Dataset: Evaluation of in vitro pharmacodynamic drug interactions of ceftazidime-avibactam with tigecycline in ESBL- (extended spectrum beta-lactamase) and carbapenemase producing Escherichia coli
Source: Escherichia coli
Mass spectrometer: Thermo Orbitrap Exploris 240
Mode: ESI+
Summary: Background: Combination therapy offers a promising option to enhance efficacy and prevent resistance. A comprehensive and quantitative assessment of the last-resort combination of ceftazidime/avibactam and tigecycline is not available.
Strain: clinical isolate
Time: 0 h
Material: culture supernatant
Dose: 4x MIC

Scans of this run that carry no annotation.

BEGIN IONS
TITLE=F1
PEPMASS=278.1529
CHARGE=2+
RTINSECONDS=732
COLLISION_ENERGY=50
61.0106 21
84.0806 100
101.1074 4
104.0527 35
129.1021 22
130.0862 32
147.1128 23
209.0916 4
228.4057 16
278.1516 5
END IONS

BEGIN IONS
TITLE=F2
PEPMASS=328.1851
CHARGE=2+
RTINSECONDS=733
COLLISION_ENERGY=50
70.0651 78
72.0807 37
84.0444 34
93.5266 10
95.0605 17
112.0864 14
115.0868 12
181.0974 15
228.4264 100
247.1463 11
END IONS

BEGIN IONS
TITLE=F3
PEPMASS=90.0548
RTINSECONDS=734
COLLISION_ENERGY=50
44.0494 100
90.0550 5
END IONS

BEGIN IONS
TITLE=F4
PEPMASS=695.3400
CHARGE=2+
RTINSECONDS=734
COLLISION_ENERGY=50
144.3337 33
171.0762 71
187.1066 64
191.6715 34
197.1040 48
228.4046 100
228.4358 78
562.5982 41
669.3372 47
936.4498 68
END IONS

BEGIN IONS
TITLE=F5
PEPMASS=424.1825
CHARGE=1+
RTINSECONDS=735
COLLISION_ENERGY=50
54.0370 69
70.0651 91
91.9622 75
110.0713 82
131.0337 73
249.1346 71
263.1175 100
END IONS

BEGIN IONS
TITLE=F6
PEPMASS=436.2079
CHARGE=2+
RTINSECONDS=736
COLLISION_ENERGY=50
127.0865 100
155.0816 34
158.0928 18
220.1085 19
228.4013 77
228.4338 72
312.1663 22
513.2788 27
570.2991 73
653.3354 32
END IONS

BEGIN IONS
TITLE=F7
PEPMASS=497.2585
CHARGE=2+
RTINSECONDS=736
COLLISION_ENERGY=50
140.5096 18
228.4251 100
283.9246 17
END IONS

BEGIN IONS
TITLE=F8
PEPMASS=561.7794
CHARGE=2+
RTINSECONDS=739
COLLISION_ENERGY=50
129.1028 17
135.1792 11
187.1070 16
228.4113 100
669.3358 12
908.4673 11
1004.1591 11
END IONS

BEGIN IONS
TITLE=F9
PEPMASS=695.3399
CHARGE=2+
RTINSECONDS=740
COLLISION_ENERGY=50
155.0815 44
171.0765 65
187.1084 100
197.1036 65
228.4069 74
454.2328 67
513.2386 43
669.3303 85
908.4703 65
936.4579 73
END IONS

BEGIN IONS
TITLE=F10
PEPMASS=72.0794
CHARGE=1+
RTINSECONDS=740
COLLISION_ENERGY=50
55.0541 100
57.0572 15
72.0806 90
END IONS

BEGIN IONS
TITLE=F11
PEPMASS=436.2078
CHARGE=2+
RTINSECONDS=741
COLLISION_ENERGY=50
104.7518 30
116.1228 31
127.0865 86
155.0824 41
184.5998 33
207.4622 32
228.4186 100
255.1457 32
461.7200 36
570.2985 65
END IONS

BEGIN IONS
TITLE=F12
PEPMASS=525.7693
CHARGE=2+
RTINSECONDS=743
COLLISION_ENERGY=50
127.0871 14
127.2596 4
228.4096 100
228.4418 15
547.2407 4
896.4639 7
END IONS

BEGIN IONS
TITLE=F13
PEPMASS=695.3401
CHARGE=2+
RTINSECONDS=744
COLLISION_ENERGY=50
171.0762 71
187.1075 66
197.1035 57
228.4189 100
300.1175 39
454.2281 38
513.2344 41
766.3871 32
908.4653 40
936.4525 67
END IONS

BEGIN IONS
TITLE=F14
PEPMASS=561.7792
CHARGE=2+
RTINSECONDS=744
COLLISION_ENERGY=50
187.1080 25
228.4181 100
383.2095 9
432.3060 9
510.3549 10
831.9725 13
END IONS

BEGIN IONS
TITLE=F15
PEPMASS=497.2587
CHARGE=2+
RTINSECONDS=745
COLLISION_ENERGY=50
117.5968 11
129.1015 10
228.4176 100
244.1703 9
307.6032 10
481.2519 11
621.3365 11
831.4650 9
END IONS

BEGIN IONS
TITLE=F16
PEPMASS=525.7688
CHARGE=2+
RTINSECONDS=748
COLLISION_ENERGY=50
127.0871 46
171.0767 22
228.4052 100
228.4357 41
293.9206 21
419.0566 18
511.9281 19
619.5999 18
END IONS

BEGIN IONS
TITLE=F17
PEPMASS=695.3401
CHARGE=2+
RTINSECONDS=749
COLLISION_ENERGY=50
171.0762 25
191.9855 21
197.1034 32
228.3976 36
228.4279 100
454.2296 28
850.7253 24
1178.4059 25
END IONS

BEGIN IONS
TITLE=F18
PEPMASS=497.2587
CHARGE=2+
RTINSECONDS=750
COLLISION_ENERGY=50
127.0872 20
129.4328 13
130.0862 14
147.1113 15
155.0817 15
161.9524 13
228.4172 100
239.2886 14
244.1670 21
END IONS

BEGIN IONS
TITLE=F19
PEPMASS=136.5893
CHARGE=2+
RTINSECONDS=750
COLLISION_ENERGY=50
60.0555 11
70.0650 100
71.0683 5
116.0704 8
130.0975 3
175.1190 13
228.4306 3
END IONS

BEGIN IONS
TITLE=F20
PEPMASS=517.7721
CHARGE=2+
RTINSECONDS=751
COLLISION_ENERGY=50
129.1026 20
228.4045 100
228.4367 65
244.1653 21
308.1341 33
396.1957 23
517.7725 40
566.2664 24
706.3687 21
791.3757 26
END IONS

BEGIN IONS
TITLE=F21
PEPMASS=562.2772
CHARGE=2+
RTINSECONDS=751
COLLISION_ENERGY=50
127.0864 11
158.4821 11
163.3322 12
173.6279 11
228.4054 100
228.4376 34
568.3032 12
586.3346 12
811.4062 15
END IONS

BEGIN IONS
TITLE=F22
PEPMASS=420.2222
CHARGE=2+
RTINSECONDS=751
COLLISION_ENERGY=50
128.4737 12
175.3094 13
193.7689 13
228.4175 100
344.3510 13
735.1262 15
END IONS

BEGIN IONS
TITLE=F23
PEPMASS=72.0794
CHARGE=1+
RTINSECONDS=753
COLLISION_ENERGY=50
55.0541 100
57.0572 14
72.0807 86
END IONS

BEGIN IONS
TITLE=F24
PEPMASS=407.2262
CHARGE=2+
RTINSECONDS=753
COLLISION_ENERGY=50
86.0966 43
110.0712 57
122.3470 23
129.1023 24
161.0874 18
173.1285 32
228.4089 100
326.3387 25
END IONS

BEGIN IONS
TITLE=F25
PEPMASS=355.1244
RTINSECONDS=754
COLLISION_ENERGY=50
95.0600 37
107.0602 29
119.0606 57
124.1396 35
134.0713 54
147.0560 38
164.0821 100
244.2252 29
END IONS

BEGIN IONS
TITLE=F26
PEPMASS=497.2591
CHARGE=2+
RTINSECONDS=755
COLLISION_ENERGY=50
228.4246 100
525.2459 18
626.3210 18
706.3764 22
END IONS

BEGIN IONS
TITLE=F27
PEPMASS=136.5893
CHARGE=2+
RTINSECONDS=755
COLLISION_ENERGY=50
60.0555 12
67.0855 3
70.0650 100
71.0682 3
91.0542 8
116.0708 7
175.1192 14
199.6563 3
228.3992 7
228.4311 12
END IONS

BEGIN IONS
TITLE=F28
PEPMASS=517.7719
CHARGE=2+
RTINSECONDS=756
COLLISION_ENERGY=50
127.0870 16
129.1026 12
228.4100 100
228.4407 10
244.1657 11
301.1862 11
517.7755 13
566.2689 17
706.3640 12
791.3843 14
END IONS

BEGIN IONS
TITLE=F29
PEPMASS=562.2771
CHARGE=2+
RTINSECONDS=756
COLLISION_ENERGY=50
118.9149 11
120.8220 10
127.0866 17
141.1022 16
155.0824 16
228.4111 100
283.6534 12
501.5431 11
657.3379 12
811.3926 19
END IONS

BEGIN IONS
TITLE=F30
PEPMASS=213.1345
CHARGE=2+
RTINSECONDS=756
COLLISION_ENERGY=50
70.0651 20
83.0603 20
86.0963 24
93.0447 13
110.0712 100
111.0749 7
116.0707 8
175.1186 19
228.4252 12
288.2027 9
END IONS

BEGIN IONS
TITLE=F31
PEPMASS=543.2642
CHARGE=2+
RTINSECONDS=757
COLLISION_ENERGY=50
133.7259 20
178.6236 25
197.3823 27
228.4055 100
228.4366 41
260.2862 20
747.3148 26
990.9141 23
END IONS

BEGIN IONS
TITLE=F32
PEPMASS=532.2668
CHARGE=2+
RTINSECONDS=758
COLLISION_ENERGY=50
127.0496 18
127.0863 21
228.4052 100
228.4373 52
361.7035 13
532.2745 21
554.3044 27
625.3432 23
722.4048 22
779.4219 15
END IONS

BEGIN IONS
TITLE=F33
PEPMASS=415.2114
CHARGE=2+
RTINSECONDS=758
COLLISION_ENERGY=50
126.0550 7
127.0871 6
129.1026 5
171.0765 6
175.1189 6
228.4117 100
330.5310 4
513.9036 5
END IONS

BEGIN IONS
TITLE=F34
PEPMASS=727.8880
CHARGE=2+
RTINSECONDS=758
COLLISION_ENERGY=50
171.0769 32
205.3940 25
228.3993 57
228.4306 100
447.4838 23
727.8931 70
END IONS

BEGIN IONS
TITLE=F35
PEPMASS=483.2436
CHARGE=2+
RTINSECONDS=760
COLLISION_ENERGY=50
102.4090 18
120.9754 18
127.0861 28
228.3999 45
228.4307 100
631.3282 19
653.3314 37
724.3786 32
763.6852 20
851.2457 20
END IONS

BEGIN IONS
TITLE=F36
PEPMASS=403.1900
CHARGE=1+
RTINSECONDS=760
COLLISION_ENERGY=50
70.0652 100
84.0809 86
110.0964 46
175.1208 27
342.1674 27
END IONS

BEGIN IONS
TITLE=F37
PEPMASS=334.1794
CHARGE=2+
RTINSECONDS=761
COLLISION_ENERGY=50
84.0807 34
85.0848 16
86.0602 31
127.0866 100
129.1022 19
130.1052 26
228.3999 18
228.4248 52
384.4792 15
513.2788 50
END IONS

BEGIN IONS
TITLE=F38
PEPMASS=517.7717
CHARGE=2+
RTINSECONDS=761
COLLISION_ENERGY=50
127.0867 9
129.1028 10
138.2571 6
187.2829 6
205.6425 6
228.3939 13
228.4248 100
274.1605 6
358.1121 6
553.3019 7
END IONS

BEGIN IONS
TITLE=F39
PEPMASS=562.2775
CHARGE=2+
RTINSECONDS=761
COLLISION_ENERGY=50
172.4844 11
222.2889 10
228.4116 100
253.5837 9
280.8445 10
844.9117 10
END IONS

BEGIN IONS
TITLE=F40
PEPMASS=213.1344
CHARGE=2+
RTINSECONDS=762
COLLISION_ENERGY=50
60.0555 7
70.0650 17
83.0603 18
86.0963 25
93.0446 13
110.0711 100
116.0707 7
158.0919 5
175.1188 19
288.2027 15
END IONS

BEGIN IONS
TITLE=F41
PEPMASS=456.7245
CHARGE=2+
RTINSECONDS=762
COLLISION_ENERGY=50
129.1020 25
131.9548 17
132.1854 17
139.4123 18
228.3983 27
228.4289 100
END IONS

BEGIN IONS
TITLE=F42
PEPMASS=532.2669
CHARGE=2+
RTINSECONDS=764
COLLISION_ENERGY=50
112.0873 12
115.0867 12
127.0502 13
153.2163 9
228.4232 100
445.2473 11
554.3080 11
722.3869 11
725.9293 10
END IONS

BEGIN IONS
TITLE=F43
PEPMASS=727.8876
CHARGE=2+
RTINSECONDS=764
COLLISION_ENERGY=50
166.0901 17
171.0754 20
228.4182 63
269.2094 20
454.4200 21
727.8854 100
1096.3778 19
END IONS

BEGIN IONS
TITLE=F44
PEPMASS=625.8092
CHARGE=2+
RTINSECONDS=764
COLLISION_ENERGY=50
163.0496 18
188.3900 19
228.4241 100
609.9993 16
812.8489 14
1208.9977 15
END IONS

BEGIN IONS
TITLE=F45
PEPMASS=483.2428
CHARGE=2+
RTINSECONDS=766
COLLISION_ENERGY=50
127.0875 32
222.1616 24
228.3959 38
228.4228 100
653.3362 38
END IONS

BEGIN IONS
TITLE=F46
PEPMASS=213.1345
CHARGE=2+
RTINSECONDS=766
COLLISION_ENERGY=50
60.0555 9
70.0650 19
83.0603 19
86.0963 26
93.0447 12
110.0712 100
116.0703 6
175.1188 18
228.4305 8
288.2027 12
END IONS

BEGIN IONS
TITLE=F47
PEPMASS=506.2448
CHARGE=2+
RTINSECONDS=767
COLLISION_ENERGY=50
138.0837 21
166.8896 23
180.0776 25
183.0909 25
228.4266 100
240.8597 25
513.7376 22
END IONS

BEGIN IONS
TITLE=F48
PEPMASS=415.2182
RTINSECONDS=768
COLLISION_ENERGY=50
53.5347 18
70.0652 30
76.7653 21
84.0808 70
208.3703 19
228.4090 100
364.7082 19
END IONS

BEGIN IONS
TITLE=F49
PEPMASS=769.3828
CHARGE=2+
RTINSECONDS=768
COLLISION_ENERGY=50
155.0817 23
228.4243 100
243.7243 12
244.1639 12
597.3312 20
769.3869 46
778.3169 12
1184.3892 12
1394.1761 14
1396.2001 12
END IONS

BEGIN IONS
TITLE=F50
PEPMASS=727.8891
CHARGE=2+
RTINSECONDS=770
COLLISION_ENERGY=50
164.0126 6
171.0757 5
228.4173 100
266.8802 5
727.8876 11
778.7412 5
END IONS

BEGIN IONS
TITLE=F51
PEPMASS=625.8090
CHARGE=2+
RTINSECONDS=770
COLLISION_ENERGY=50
185.9520 17
228.3470 18
228.4095 100
228.4571 31
296.4365 15
512.2595 16
891.4460 18
1249.5383 17
END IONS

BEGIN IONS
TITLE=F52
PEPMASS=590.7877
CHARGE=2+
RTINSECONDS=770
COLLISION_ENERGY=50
127.0866 56
166.1900 47
186.3055 44
187.3971 43
228.4062 99
228.4349 100
1105.9946 54
END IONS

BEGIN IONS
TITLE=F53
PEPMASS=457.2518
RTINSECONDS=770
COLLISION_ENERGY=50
68.0502 7
70.0650 100
84.0810 11
457.2512 14
END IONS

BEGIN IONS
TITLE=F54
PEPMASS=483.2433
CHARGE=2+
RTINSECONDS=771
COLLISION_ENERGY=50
110.0710 41
127.0860 40
141.7689 34
207.7747 37
228.3991 63
228.4296 100
521.3250 34
581.8928 36
710.3522 39
745.2905 35
END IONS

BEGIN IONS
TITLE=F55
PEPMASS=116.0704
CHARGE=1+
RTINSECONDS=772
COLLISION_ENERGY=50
70.0650 100
116.0705 18
END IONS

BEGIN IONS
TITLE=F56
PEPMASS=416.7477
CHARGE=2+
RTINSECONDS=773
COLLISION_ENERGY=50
89.7323 21
129.1025 29
173.1280 100
187.2767 22
228.4274 87
233.4537 19
241.1310 24
251.6509 23
486.2708 24
635.2336 23
END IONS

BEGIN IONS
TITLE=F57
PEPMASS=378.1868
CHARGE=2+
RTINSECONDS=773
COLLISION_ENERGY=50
174.0349 10
217.1175 49
228.4083 100
228.4393 22
230.0484 10
302.2015 11
END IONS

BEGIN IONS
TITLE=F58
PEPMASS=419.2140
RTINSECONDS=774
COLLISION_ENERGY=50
70.0650 100
86.0600 16
127.0863 22
171.0776 10
END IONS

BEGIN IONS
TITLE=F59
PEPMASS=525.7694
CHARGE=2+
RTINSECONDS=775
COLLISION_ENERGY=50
129.1029 10
228.4080 100
228.4391 22
562.4859 11
END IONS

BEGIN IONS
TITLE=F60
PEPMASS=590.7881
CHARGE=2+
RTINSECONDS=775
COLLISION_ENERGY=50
156.2160 10
228.4036 100
228.4360 60
248.4911 11
END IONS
